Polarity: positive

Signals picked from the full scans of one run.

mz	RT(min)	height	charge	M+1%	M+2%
758.646	17.39	3.2e1	-	-	-
480.417	17.39	2.1e1	-	-	-
464.388	17.39	1.8e1	-	-	-
524.478	17.40	5.7e1	-	-	-
273.154	17.40	4.7e1	-	-	-
528.507	17.40	2.7e1	-	-	-
938.692	17.40	1.4e1	-	-	-
665.603	17.41	5.7e1	-	-	-
663.583	17.41	5.5e1	-	-	-
600.503	17.41	5.4e1	-	-	-
575.477	17.41	5.1e1	-	-	-
362.906	17.41	4.4e1	-	-	-
730.628	17.41	4.1e1	-	-	-
744.634	17.41	3.8e1	-	-	-
939.508	17.41	3.7e1	-	-	-
756.663	17.41	3.0e1	-	-	-
420.300	17.41	1.6e1	-	-	-
534.455	17.42	5.3e1	-	-	-
553.505	17.42	4.7e1	-	-	-
539.497	17.42	4.3e1	-	-	-
543.412	17.42	2.5e1	-	-	-
568.525	17.43	7.6e1	-	-	-
595.537	17.43	7.3e1	-	-	-
633.561	17.43	6.7e1	-	-	-
430.886	17.43	5.7e1	-	-	-
670.563	17.43	4.9e1	-	-	-
510.470	17.43	4.0e1	-	-	-
519.425	17.43	2.3e1	-	-	-
877.629	17.43	1.8e1	-	-	-
481.418	17.43	1.7e1	-	-	-
170.094	17.43	1.2e1	-	-	-
688.592	17.44	6.2e1	-	-	-
615.498	17.44	5.5e1	-	-	-
675.584	17.44	4.8e1	-	-	-
549.462	17.44	4.6e1	-	-	-
558.463	17.44	3.2e1	-	-	-
533.429	17.44	2.8e1	-	-	-
542.512	17.44	2.6e1	-	-	-
673.811	17.44	2.3e1	-	-	-
702.624	17.44	6.1e1	-	-	-
745.653	17.44	3.7e1	-	-	-
498.869	17.44	3.6e1	-	-	-
532.435	17.44	3.3e1	-	-	-
690.612	17.45	7.6e1	-	-	-
649.587	17.45	7.5e1	-	-	-
631.538	17.45	6.2e1	-	-	-
677.621	17.45	5.8e1	-	-	-
536.478	17.45	5.7e1	-	-	-
535.453	17.45	3.6e1	-	-	-
683.579	17.45	3.5e1	-	-	-
102.091	17.45	2.8e1	-	-	-
938.656	17.45	1.9e1	-	-	-
450.368	17.45	1.2e1	-	-	-
658.566	17.46	7.6e1	-	-	-
338.321	17.46	7.5e1	-	-	-
609.552	17.46	6.4e1	-	-	-
589.489	17.46	5.5e1	-	-	-
512.472	17.46	4.1e1	-	-	-
561.465	17.46	3.8e1	-	-	-
541.513	17.46	2.6e1	-	-	-
1021.548	17.47	5.7e1	1	66	28
614.518	17.47	4.4e1	-	-	-
586.491	17.47	4.1e1	-	-	-
750.650	17.47	4.0e1	-	-	-
639.610	17.47	3.7e1	-	-	-
401.918	17.47	3.2e1	-	-	-
544.435	17.47	3.2e1	-	-	-
762.678	17.47	3.1e1	-	-	-
647.576	17.48	7.5e1	-	-	-
607.549	17.48	7.2e1	-	-	-
704.639	17.48	6.8e1	-	-	-
581.531	17.48	6.6e1	-	-	-
645.542	17.48	6.5e1	-	-	-
684.581	17.48	5.2e1	-	-	-
670.555	17.48	4.8e1	-	-	-
653.539	17.48	4.5e1	-	-	-
549.475	17.48	4.3e1	-	-	-
229.134	17.48	3.3e1	-	-	-
182.184	17.48	3.1e1	-	-	-
493.408	17.48	2.1e1	-	-	-
619.533	17.49	6.5e1	-	-	-
565.514	17.49	4.4e1	-	-	-
215.119	17.49	3.2e1	-	-	-
537.880	17.49	2.8e1	-	-	-
146.981	17.49	2.8e1	-	-	-
776.682	17.49	1.7e1	-	-	-
536.469	17.50	6.9e1	-	-	-
577.498	17.50	6.3e1	-	-	-
430.881	17.50	6.0e1	-	-	-
717.655	17.50	3.4e1	-	-	-
939.517	17.50	2.5e1	-	-	-
507.426	17.50	2.4e1	-	-	-
741.803	17.50	2.0e1	-	-	-
708.628	17.50	6.7e1	-	-	-
560.473	17.50	6.6e1	-	-	-
718.641	17.50	6.0e1	-	-	-
462.821	17.50	1.5e1	-	-	-
575.481	17.51	5.9e1	-	-	-
702.603	17.51	5.7e1	-	-	-
712.608	17.51	4.5e1	-	-	-
886.552	17.51	2.3e1	-	-	-
197.971	17.51	2.3e1	-	-	-
102.097	17.51	1.8e1	-	-	-
619.549	17.52	6.4e1	-	-	-
551.481	17.52	4.9e1	-	-	-
746.634	17.52	3.8e1	-	-	-
506.434	17.52	3.4e1	-	-	-
544.448	17.52	2.5e1	-	-	-
545.443	17.52	2.5e1	-	-	-
763.635	17.52	1.7e1	-	-	-
904.674	17.52	1.2e1	-	-	-
603.512	17.53	6.6e1	-	-	-
338.327	17.53	6.4e1	-	-	-
617.525	17.53	5.7e1	-	-	-
591.504	17.53	5.6e1	-	-	-
563.485	17.53	4.9e1	-	-	-
527.490	17.53	2.1e1	-	-	-
440.911	17.53	1.5e1	-	-	-
524.470	17.54	5.9e1	-	-	-
675.597	17.54	5.5e1	-	-	-
600.495	17.54	5.0e1	-	-	-
599.489	17.54	4.3e1	-	-	-
521.431	17.54	3.3e1	-	-	-
573.454	17.54	2.6e1	-	-	-
509.448	17.54	2.4e1	-	-	-
760.680	17.54	2.2e1	-	-	-
739.615	17.54	1.8e1	-	-	-
676.615	17.55	7.6e1	-	-	-
656.552	17.55	6.2e1	-	-	-
631.536	17.55	5.9e1	-	-	-
613.475	17.55	4.1e1	-	-	-
537.465	17.55	3.7e1	-	-	-
542.521	17.55	3.1e1	-	-	-
547.452	17.55	3.0e1	-	-	-
519.412	17.55	2.6e1	-	-	-
597.443	17.55	2.1e1	-	-	-
652.600	17.55	7.5e1	-	-	-
605.520	17.55	7.1e1	-	-	-
595.552	17.55	7.1e1	-	-	-
602.521	17.55	6.9e1	-	-	-
548.467	17.55	5.6e1	-	-	-
536.479	17.55	5.5e1	-	-	-
700.609	17.55	5.0e1	-	-	-
508.449	17.55	4.4e1	-	-	-
546.453	17.55	4.1e1	-	-	-
655.527	17.55	3.8e1	-	-	-
535.455	17.55	3.5e1	-	-	-
823.474	17.55	2.6e1	-	-	-
484.458	17.55	2.2e1	-	-	-
500.480	17.55	2.1e1	-	-	-
124.092	17.55	1.5e1	-	-	-
593.533	17.56	7.0e1	-	-	-
574.486	17.56	6.2e1	-	-	-
129.989	17.56	4.4e1	-	-	-
748.662	17.56	4.4e1	-	-	-
496.446	17.56	3.4e1	-	-	-
584.457	17.56	2.3e1	-	-	-
562.484	17.57	6.3e1	-	-	-
540.501	17.57	6.0e1	-	-	-
615.512	17.57	5.3e1	-	-	-
663.585	17.57	5.3e1	-	-	-
273.154	17.57	5.0e1	-	-	-
553.505	17.57	3.8e1	-	-	-
752.624	17.57	2.3e1	-	-	-
365.874	17.57	1.9e1	-	-	-
659.546	17.58	5.6e1	-	-	-
557.436	17.58	2.8e1	-	-	-
504.409	17.58	1.5e1	-	-	-
171.183	17.59	3.9e1	-	-	-
599.474	17.59	3.7e1	-	-	-
625.504	17.59	3.7e1	-	-	-
572.467	17.59	3.6e1	-	-	-
703.592	17.59	3.3e1	-	-	-
802.698	17.59	2.9e1	-	-	-
197.968	17.59	2.4e1	-	-	-
621.385	17.60	7.6e1	-	-	-
676.605	17.60	6.4e1	-	-	-
637.576	17.60	5.7e1	-	-	-
522.458	17.60	4.9e1	-	-	-
586.474	17.60	4.4e1	-	-	-
629.515	17.60	4.1e1	-	-	-
105.958	17.60	4.0e1	-	-	-
903.668	17.60	3.4e1	-	-	-
561.456	17.60	3.1e1	-	-	-
100.116	17.60	3.1e1	-	-	-
570.427	17.60	2.4e1	-	-	-
505.417	17.60	1.5e1	-	-	-
186.144	17.61	4.3e1	-	-	-
413.245	17.61	4.2e1	-	-	-
182.184	17.61	2.8e1	-	-	-
480.421	17.61	2.0e1	-	-	-
588.489	17.61	5.6e1	-	-	-
611.564	17.61	4.2e1	-	-	-
102.132	17.61	4.0e1	-	-	-
584.562	17.61	3.1e1	-	-	-
229.125	17.61	2.9e1	-	-	-
870.685	17.62	5.6e1	-	-	-
667.545	17.62	4.5e1	-	-	-
558.452	17.62	3.1e1	-	-	-
531.405	17.62	3.0e1	-	-	-
